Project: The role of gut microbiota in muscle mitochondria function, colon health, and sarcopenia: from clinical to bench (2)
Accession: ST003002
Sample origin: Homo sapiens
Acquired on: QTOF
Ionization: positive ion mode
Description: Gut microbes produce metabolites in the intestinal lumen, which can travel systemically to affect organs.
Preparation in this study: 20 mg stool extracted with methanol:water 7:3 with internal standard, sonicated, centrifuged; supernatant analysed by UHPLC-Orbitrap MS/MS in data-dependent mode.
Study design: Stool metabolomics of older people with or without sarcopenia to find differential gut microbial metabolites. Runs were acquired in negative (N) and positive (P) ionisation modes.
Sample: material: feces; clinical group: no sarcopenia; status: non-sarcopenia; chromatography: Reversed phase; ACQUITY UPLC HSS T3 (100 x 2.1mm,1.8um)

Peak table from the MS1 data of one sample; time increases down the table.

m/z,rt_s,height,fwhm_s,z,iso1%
848.028,332,1.5e3,3,2,153
684.214,332,1.2e3,3,-,-
684.415,332,1.2e3,3,-,-
682.231,332,1.0e3,3,-,-
682.431,332,8.9e2,3,-,-
853.762,332,8.1e2,2,-,-
684.615,332,7.9e2,3,-,-
684.016,332,7.9e2,2,-,-
864.518,332,7.4e2,3,2,93
854.750,332,7.3e2,3,2,70
682.029,332,7.3e2,2,-,-
682.630,332,6.8e2,3,-,-
853.510,332,6.7e2,2,2,83
685.404,332,6.4e2,2,1,63
685.009,332,6.0e2,2,-,-
843.494,332,5.7e2,2,2,108
683.824,332,5.6e2,2,-,-
687.609,332,5.4e2,2,-,-
694.012,332,5.4e2,2,-,-
694.212,332,5.3e2,2,-,-
685.204,332,5.1e2,3,-,-
854.503,332,4.9e2,2,2,135
853.258,332,4.7e2,2,-,-
687.209,332,4.4e2,3,-,-
682.833,332,4.3e2,2,-,-
691.639,332,4.2e2,2,-,-
686.617,332,4.2e2,2,-,-
678.404,332,3.7e2,2,-,-
693.812,332,3.4e2,2,-,-
860.276,332,1.6e3,3,2,158
861.765,332,1.6e3,3,-,-
862.015,332,1.6e3,2,-,-
691.037,332,1.3e3,3,-,-
693.020,332,1.2e3,3,-,-
859.036,332,1.2e3,3,1,65
693.219,332,1.1e3,3,-,-
691.237,332,1.1e3,3,-,-
683.022,332,1.0e3,3,-,-
683.623,332,1.0e3,3,-,-
693.421,332,1.0e3,2,-,-
691.828,332,1.0e3,3,-,-
692.821,332,9.3e2,3,-,-
691.437,332,8.3e2,3,-,-
864.768,332,8.0e2,3,-,-
862.265,332,7.7e2,3,-,-
692.629,332,7.2e2,2,-,-
865.758,332,6.9e2,3,2,94
693.621,332,6.1e2,2,-,-
696.213,332,5.3e2,3,-,-
864.266,332,4.3e2,2,1,70
695.222,332,4.1e2,2,-,-
862.516,332,4.0e2,2,-,-
704.226,332,3.8e2,2,-,-
696.616,332,3.8e2,2,-,-
694.411,332,3.2e2,2,-,-
871.283,333,1.4e3,3,2,170
872.772,333,1.2e3,4,2,66
701.234,333,1.1e3,4,-,-
699.842,333,1.1e3,3,-,-
870.041,333,1.0e3,3,2,168
700.043,333,1.0e3,3,-,-
692.429,333,8.6e2,3,-,-
701.626,333,8.3e2,3,-,-
690.836,333,7.7e2,3,-,-
700.244,333,6.8e2,3,-,-
876.765,333,6.4e2,2,2,72
705.220,333,6.1e2,2,-,-
395.290,333,5.6e2,4,-,-
875.774,333,5.6e2,3,-,-
699.640,333,5.5e2,3,-,-
696.415,333,5.5e2,3,-,-
702.816,333,5.3e2,2,-,-
705.020,333,5.1e2,2,-,-
876.515,333,4.8e2,3,2,121
863.004,333,4.8e2,2,-,-
704.023,333,4.6e2,2,-,-
579.695,333,4.2e2,2,-,-
700.443,333,4.1e2,2,-,-
704.820,333,4.0e2,2,-,-
695.421,333,3.7e2,2,-,-
587.033,333,2.6e2,2,-,-
700.833,333,1.6e3,3,-,-
709.638,333,1.5e3,4,-,-
701.825,333,1.1e3,4,-,-
702.025,333,1.0e3,3,-,-
700.633,333,9.9e2,3,-,-
872.524,333,9.5e2,3,2,122
709.439,333,9.2e2,4,-,-
881.048,333,8.6e2,3,1,82
711.031,333,7.5e2,3,-,-
709.048,333,6.7e2,3,-,-
886.529,333,5.9e2,3,2,72
701.435,333,5.6e2,3,-,-
703.016,333,5.0e2,2,-,-
702.620,333,4.2e2,2,-,-
705.420,333,4.0e2,2,-,-
874.011,333,3.8e2,2,-,-
892.555,334,1.6e3,3,-,-
709.839,334,1.6e3,3,-,-
893.296,334,1.4e3,3,2,149
882.290,334,1.3e3,3,2,154
708.847,334,1.3e3,3,-,-
883.778,334,1.2e3,3,2,69
718.845,334,1.2e3,3,-,-
708.647,334,1.1e3,3,-,-
710.831,334,1.1e3,3,-,-
710.631,334,1.1e3,4,-,-
710.040,334,1.0e3,3,-,-
710.433,334,8.1e2,3,-,-
710.239,334,7.5e2,3,-,-
875.524,334,7.3e2,3,2,57
708.445,334,6.3e2,3,-,-
887.770,334,6.2e2,2,2,67
897.536,334,6.1e2,3,2,74
711.821,334,5.7e2,3,1,60
714.024,334,5.3e2,3,-,-
885.018,334,5.0e2,2,-,-
886.780,334,5.0e2,3,-,-
709.249,334,4.6e2,2,-,-
595.197,334,3.5e2,2,-,-
892.305,334,1.6e3,3,2,80
903.562,334,1.6e3,3,-,-
719.435,334,1.2e3,3,-,-
719.634,334,1.1e3,3,-,-
717.653,334,1.1e3,3,-,-
894.784,334,1.0e3,3,2,82
719.836,334,1.0e3,3,-,-
719.239,334,1.0e3,3,-,-
717.452,334,9.5e2,3,-,-
718.244,334,9.1e2,3,-,-
892.054,334,8.1e2,4,1,67
717.854,334,8.0e2,3,-,-
717.250,334,7.2e2,3,-,-
719.045,334,7.1e2,3,-,-
722.829,334,6.3e2,2,-,-
898.778,334,5.9e2,3,2,96
720.230,334,5.8e2,3,-,-
720.626,334,5.6e2,2,-,-
711.622,334,5.6e2,3,-,-
897.789,334,5.4e2,3,-,-
729.232,334,5.2e2,3,-,-
720.037,334,4.7e2,3,-,-
718.054,334,4.6e2,2,-,-
731.836,334,4.5e2,2,-,-
602.701,334,4.5e2,2,-,-
722.630,334,4.3e2,3,-,-
909.535,334,4.3e2,2,2,169
723.031,334,4.3e2,2,-,-
896.025,334,3.8e2,3,-,-
722.431,334,3.8e2,2,-,-
713.625,334,3.7e2,2,-,-
609.707,334,3.0e2,2,-,-
728.441,335,1.3e3,3,-,-
904.302,335,1.3e3,3,2,147
905.792,335,1.2e3,3,2,59
735.262,335,1.2e3,3,-,-
727.051,335,1.2e3,3,-,-
726.257,335,1.2e3,3,-,-
728.241,335,1.1e3,3,-,-
727.649,335,1.0e3,4,-,-
726.458,335,9.8e2,3,-,-
726.658,335,8.1e2,3,-,-
914.068,335,7.5e2,3,2,179
728.042,335,7.5e2,3,-,-
903.060,335,7.3e2,3,1,83
731.637,335,6.6e2,3,-,-
726.058,335,6.4e2,2,-,-
731.434,335,6.2e2,2,-,-
727.850,335,6.0e2,3,-,-
909.784,335,5.7e2,3,2,80
738.437,335,5.2e2,3,-,-
728.841,335,5.1e2,2,-,-
908.542,335,4.9e2,3,2,96
729.036,335,4.8e2,2,-,-
729.431,335,4.4e2,2,-,-
739.446,335,4.0e2,2,-,-
730.643,335,4.0e2,2,-,-
908.289,335,4.0e2,2,2,161
99.980,335,3.7e2,4,-,-
919.297,335,3.2e2,2,2,175
739.647,335,3.0e2,2,-,-
745.260,335,1.3e3,3,-,-
914.318,335,1.3e3,3,2,74
736.455,335,1.3e3,3,-,-
915.310,335,1.2e3,3,2,162
737.245,335,1.1e3,3,-,-
735.061,335,1.1e3,3,-,-
916.798,335,9.7e2,3,2,69
735.855,335,9.2e2,3,-,-
745.652,335,9.1e2,3,-,-
735.463,335,8.5e2,3,-,-
737.447,335,8.3e2,3,-,-
736.848,335,8.0e2,3,1,63
734.861,335,7.4e2,2,-,-
736.655,335,7.3e2,3,-,-
728.642,335,7.0e2,3,-,-
740.240,335,6.6e2,3,-,-
737.647,335,5.9e2,2,-,-
739.247,335,5.8e2,2,-,-
919.549,335,5.5e2,3,-,-
